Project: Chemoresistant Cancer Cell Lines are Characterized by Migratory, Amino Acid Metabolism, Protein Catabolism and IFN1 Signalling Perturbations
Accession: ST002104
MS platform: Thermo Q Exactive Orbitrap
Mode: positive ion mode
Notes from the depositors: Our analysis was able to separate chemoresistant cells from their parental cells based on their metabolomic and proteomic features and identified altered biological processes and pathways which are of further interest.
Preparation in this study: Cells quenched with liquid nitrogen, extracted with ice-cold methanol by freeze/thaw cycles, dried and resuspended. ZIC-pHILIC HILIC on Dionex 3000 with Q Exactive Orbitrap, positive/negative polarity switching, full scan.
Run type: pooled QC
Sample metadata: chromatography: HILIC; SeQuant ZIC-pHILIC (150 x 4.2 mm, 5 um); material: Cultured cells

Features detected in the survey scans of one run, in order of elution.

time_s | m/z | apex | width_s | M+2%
192 | 796.5368 | 1.3e6 | 8 | -
193 | 776.5739 | 5.0e6 | 16 | -
193 | 556.4419 | 4.2e6 | 16 | -
193 | 647.4588 | 3.2e6 | 13 | -
193 | 87.5110 | 2.7e6 | 5 | -
193 | 820.6093 | 2.5e6 | 18 | -
193 | 773.5871 | 2.1e6 | 7 | -
193 | 702.5036 | 1.9e6 | 22 | -
193 | 744.5419 | 1.9e6 | 11 | -
193 | 743.5792 | 1.7e6 | 25 | -
193 | 842.3385 | 1.6e6 | 11 | -
193 | 356.3720 | 1.2e6 | 18 | -
193 | 584.3972 | 1.1e6 | 6 | -
194 | 792.5915 | 5.4e6 | 23 | -
194 | 644.4941 | 3.8e6 | 15 | -
194 | 724.5266 | 2.7e6 | 18 | -
194 | 728.5198 | 2.5e6 | 18 | -
194 | 752.5114 | 2.1e6 | 20 | -
194 | 755.5374 | 1.4e6 | 11 | -
194 | 787.5269 | 1.2e6 | 9 | -
194 | 576.4109 | 5.2e6 | 16 | -
194 | 620.4365 | 4.9e6 | 18 | -
194 | 750.5421 | 3.1e6 | 19 | -
194 | 450.3789 | 3.0e6 | 24 | -
194 | 771.6082 | 2.9e6 | 35 | -
194 | 766.5728 | 2.4e6 | 14 | -
194 | 360.3188 | 2.4e6 | 16 | -
194 | 341.3053 | 2.1e6 | 33 | -
194 | 675.6747 | 1.8e6 | 22 | -
194 | 374.3264 | 1.6e6 | 33 | -
194 | 503.3195 | 1.3e6 | 12 | -
194 | 551.5055 | 1.1e6 | 12 | -
194 | 304.2483 | 1.1e6 | 8 | -
194 | 89.8425 | 1.0e6 | 12 | -
194 | 696.6485 | 1.0e6 | 8 | -
194 | 86.9520 | 9.4e5 | 14 | -
195 | 468.3899 | 4.9e6 | 11 | -
195 | 836.6132 | 4.5e6 | 23 | -
195 | 488.3585 | 4.5e6 | 23 | -
195 | 316.2847 | 2.8e6 | 14 | -
195 | 777.5759 | 2.7e6 | 15 | -
195 | 244.1906 | 2.2e6 | 16 | -
195 | 209.1538 | 1.2e6 | 23 | -
195 | 360.3462 | 1.1e6 | 24 | -
195 | 739.6071 | 8.1e5 | 6 | -
196 | 768.5961 | 5.2e6 | 16 | -
196 | 355.3682 | 4.5e6 | 38 | -
196 | 354.3365 | 4.5e6 | 14 | -
196 | 512.4158 | 3.9e6 | 16 | -
196 | 793.5901 | 3.3e6 | 19 | -
196 | 226.1802 | 2.8e6 | 22 | -
196 | 87.1760 | 1.8e6 | 22 | -
196 | 615.5740 | 1.4e6 | 32 | -
196 | 708.5467 | 1.3e6 | 9 | -
196 | 760.5080 | 1.2e6 | 7 | -
196 | 87.2873 | 1.1e6 | 13 | -
196 | 530.4790 | 9.4e5 | 5 | -
196 | 334.3105 | 8.7e5 | 14 | -
197 | 690.5419 | 3.2e6 | 17 | -
197 | 781.5555 | 2.8e6 | 14 | -
197 | 754.5353 | 2.3e6 | 14 | -
197 | 752.5591 | 1.5e6 | 34 | -
197 | 664.5198 | 1.0e6 | 17 | -
198 | 299.2581 | 3.9e6 | 16 | -
198 | 422.3475 | 3.4e6 | 33 | -
198 | 774.5961 | 3.2e6 | 35 | -
198 | 310.3105 | 1.9e6 | 44 | -
198 | 146.9866 | 1.3e6 | 9 | -
198 | 352.3212 | 1.3e6 | 29 | -
198 | 336.3106 | 9.6e5 | 7 | -
199 | 336.3266 | 4.7e6 | 21 | -
199 | 818.6016 | 2.4e6 | 28 | -
199 | 720.5796 | 2.3e6 | 12 | -
199 | 837.6162 | 2.2e6 | 29 | -
199 | 712.5860 | 1.6e6 | 9 | -
199 | 297.2426 | 9.2e5 | 5 | -
199 | 87.6231 | 8.5e5 | 9 | -
200 | 678.5027 | 4.2e6 | 20 | -
200 | 444.3321 | 2.9e6 | 23 | -
200 | 742.5751 | 2.7e6 | 19 | -
200 | 378.2649 | 1.8e6 | 23 | -
200 | 717.6160 | 1.5e6 | 37 | -
201 | 770.6084 | 5.3e6 | 38 | -
201 | 795.6089 | 3.7e6 | 23 | -
201 | 763.5938 | 3.6e6 | 31 | -
201 | 716.5562 | 3.5e6 | 29 | -
201 | 373.2947 | 3.3e6 | 23 | -
201 | 90.0666 | 9.5e5 | 14 | -
202 | 424.3636 | 3.2e6 | 17 | -
202 | 87.5115 | 3.1e6 | 23 | -
202 | 838.6274 | 2.4e6 | 27 | -
202 | 380.3369 | 2.4e6 | 29 | -
202 | 167.0341 | 2.0e6 | 12 | -
202 | 271.2269 | 1.7e6 | 14 | -
202 | 87.3971 | 1.6e6 | 42 | -
202 | 436.3991 | 1.3e6 | 14 | -
202 | 409.1785 | 1.2e6 | 13 | -
202 | 337.3297 | 1.1e6 | 29 | -
202 | 89.8426 | 8.4e5 | 4 | -
203 | 796.6211 | 4.6e6 | 33 | -
203 | 286.2377 | 4.5e6 | 26 | -
203 | 773.5818 | 3.0e6 | 13 | -
203 | 355.2841 | 2.7e6 | 25 | -
203 | 400.3056 | 2.2e6 | 19 | -
203 | 480.4052 | 1.6e6 | 26 | -
203 | 445.3359 | 1.3e6 | 16 | -
203 | 733.4891 | 1.1e6 | 16 | -
203 | 693.5603 | 1.1e6 | 16 | -
203 | 729.5254 | 9.2e5 | 8 | -
204 | 408.3683 | 5.3e6 | 30 | -
204 | 356.2805 | 1.6e6 | 32 | -
204 | 432.3678 | 1.3e6 | 31 | -
204 | 393.3388 | 1.2e6 | 14 | -
204 | 434.3840 | 1.1e6 | 10 | -
204 | 184.0672 | 9.5e5 | 17 | -
204 | 421.3173 | 2.4e6 | 41 | -
204 | 392.3384 | 1.8e6 | 17 | -
204 | 357.3001 | 1.5e6 | 26 | -
204 | 816.6436 | 1.4e6 | 13 | -
204 | 279.2320 | 9.7e5 | 10 | -
204 | 840.6421 | 9.1e5 | 5 | -
205 | 768.5278 | 5.5e6 | 20 | -
205 | 707.5414 | 4.5e6 | 31 | -
205 | 349.3140 | 3.5e6 | 40 | -
205 | 675.5429 | 3.5e6 | 23 | -
205 | 391.3246 | 2.2e6 | 14 | -
205 | 797.6214 | 2.0e6 | 23 | -
205 | 359.1639 | 1.7e6 | 16 | -
205 | 410.2954 | 1.6e6 | 16 | -
205 | 775.6008 | 1.5e6 | 22 | -
205 | 269.2113 | 1.5e6 | 26 | -
206 | 702.5602 | 3.5e6 | 28 | -
206 | 692.5576 | 3.4e6 | 11 | -
206 | 790.6221 | 2.2e6 | 48 | -
206 | 287.2401 | 1.4e6 | 23 | -
207 | 614.5712 | 3.3e6 | 77 | -
207 | 815.6329 | 3.1e6 | 42 | -
207 | 362.2901 | 1.7e6 | 27 | -
207 | 711.5757 | 1.5e6 | 33 | -
207 | 672.5951 | 1.4e6 | 41 | -
208 | 370.3032 | 4.7e6 | 33 | -
208 | 167.1431 | 1.7e6 | 9 | -
208 | 478.3892 | 1.6e6 | 15 | -
208 | 96.8268 | 1.3e6 | 14 | -
208 | 311.1845 | 1.1e6 | 6 | -
208 | 962.2260 | 9.3e5 | 9 | -
208 | 207.1746 | 9.3e5 | 17 | -
209 | 720.5857 | 2.7e6 | 24 | -
209 | 387.2576 | 1.8e6 | 4 | -
209 | 347.2790 | 1.4e6 | 22 | -
209 | 700.6252 | 1.3e6 | 28 | -
209 | 483.4237 | 1.2e6 | 7 | -
210 | 524.2992 | 1.0e6 | 20 | -
211 | 284.2220 | 2.9e6 | 26 | -
211 | 409.3714 | 1.7e6 | 28 | -
211 | 149.1324 | 1.5e6 | 14 | -
211 | 839.6344 | 1.4e6 | 7 | -
211 | 676.5430 | 1.4e6 | 19 | -
211 | 510.4524 | 1.4e6 | 26 | -
211 | 679.5680 | 1.4e6 | 8 | -
212 | 313.2738 | 2.8e6 | 36 | -
212 | 482.4199 | 2.7e6 | 24 | -
212 | 773.6246 | 2.7e6 | 43 | -
212 | 246.1518 | 2.1e6 | 10 | -
212 | 453.8449 | 1.8e6 | 30 | -
212 | 345.1850 | 1.5e6 | 35 | -
212 | 264.2531 | 1.3e6 | 14 | -
212 | 280.2635 | 8.7e5 | 8 | -
212 | 260.1674 | 8.1e5 | 7 | -
213 | 375.3099 | 1.5e6 | 34 | -
213 | 249.1847 | 1.2e6 | 14 | -
213 | 721.5904 | 1.0e6 | 6 | -
213 | 282.2794 | 9.6e5 | 7 | -
213 | 630.5107 | 2.0e6 | 14 | -
213 | 354.2683 | 1.4e6 | 28 | -
213 | 209.1902 | 1.1e6 | 17 | -
213 | 787.5264 | 8.7e5 | 8 | -
213 | 693.5601 | 8.0e5 | 15 | -
214 | 772.6200 | 5.4e6 | 43 | -
214 | 744.6484 | 1.4e6 | 44 | -
214 | 599.3200 | 1.2e6 | 12 | -
214 | 450.3546 | 1.1e6 | 14 | -
214 | 338.3632 | 9.7e5 | 28 | -
215 | 455.3925 | 5.5e6 | 35 | -
215 | 659.5458 | 2.5e6 | 27 | -
215 | 217.1799 | 2.4e6 | 16 | -
215 | 304.1579 | 1.8e6 | 9 | -
215 | 144.9601 | 1.6e6 | 18 | -
215 | 289.2539 | 1.5e6 | 34 | -
215 | 339.2898 | 9.6e5 | 6 | -
216 | 315.1744 | 2.6e6 | 39 | -
216 | 158.0812 | 2.3e6 | 18 | -
216 | 657.5457 | 2.1e6 | 10 | -
216 | 712.5844 | 1.6e6 | 30 | -
216 | 247.2265 | 1.5e6 | 22 | -
216 | 798.6296 | 1.4e6 | 11 | -
216 | 185.1538 | 1.3e6 | 16 | -
216 | 369.0787 | 1.0e6 | 10 | -
216 | 257.1497 | 9.7e5 | 10 | -
217 | 453.3753 | 2.1e6 | 23 | -
